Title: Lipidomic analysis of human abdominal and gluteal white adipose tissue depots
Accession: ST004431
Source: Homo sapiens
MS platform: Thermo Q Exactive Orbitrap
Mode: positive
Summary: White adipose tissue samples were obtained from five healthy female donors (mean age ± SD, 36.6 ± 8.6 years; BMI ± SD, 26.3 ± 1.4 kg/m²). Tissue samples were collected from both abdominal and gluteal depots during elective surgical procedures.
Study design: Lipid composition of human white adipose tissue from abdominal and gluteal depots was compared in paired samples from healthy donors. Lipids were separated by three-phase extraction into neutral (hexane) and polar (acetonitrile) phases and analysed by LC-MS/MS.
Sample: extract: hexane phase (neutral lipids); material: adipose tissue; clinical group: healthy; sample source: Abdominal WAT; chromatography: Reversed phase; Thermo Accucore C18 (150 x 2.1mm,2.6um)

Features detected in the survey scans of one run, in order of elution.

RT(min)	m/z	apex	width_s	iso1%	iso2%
19.06	464.3592	5.4e5	44	-	-
19.06	369.1255	3.4e5	16	-	-
19.06	313.2376	2.4e5	13	-	-
19.10	946.8403	9.4e5	34	85	-
19.10	383.2046	4.9e5	23	-	-
19.10	430.9145	3.9e5	13	-	-
19.10	350.3270	2.1e5	13	-	-
19.15	827.6576	1.6e6	23	56	-
19.15	446.2758	1.3e6	370	-	-
19.15	509.4581	1.1e6	13	-	-
19.15	905.6931	8.0e5	16	-	-
19.15	481.4257	7.0e5	42	-	-
19.15	313.1437	5.3e5	23	-	-
19.15	931.7005	5.0e5	16	-	-
19.15	329.0056	4.4e5	34	-	-
19.15	561.4875	4.1e5	26	-	-
19.15	271.2269	2.8e5	21	-	-
19.15	357.1470	2.1e5	18	-	-
19.19	778.7680	1.6e6	8	-	-
19.19	879.6778	1.3e6	26	58	-
19.19	974.8185	1.3e6	21	-	-
19.19	940.7999	7.7e5	13	-	-
19.19	858.8250	7.5e5	10	-	-
19.19	913.8061	5.1e5	10	-	-
19.19	327.0785	4.8e5	42	-	-
19.19	293.2113	3.4e5	29	-	-
19.19	305.3037	2.9e5	24	-	-
19.28	922.7101	8.8e5	10	-	-
19.28	664.4572	4.2e5	23	-	-
19.28	517.4307	4.1e5	37	-	-
19.32	862.7780	1.1e6	21	-	-
19.32	902.8143	7.5e5	13	-	-
19.32	453.3256	2.9e5	23	-	-
19.45	819.9794	9.4e5	10	-	-
19.50	865.7686	9.6e5	18	-	-
19.58	815.6538	1.7e6	18	-	-
19.71	877.7848	1.6e6	16	-	-
19.71	263.2375	7.4e5	31	-	-
19.80	551.5049	1.2e6	26	-	-
19.80	801.6798	7.4e5	13	-	-
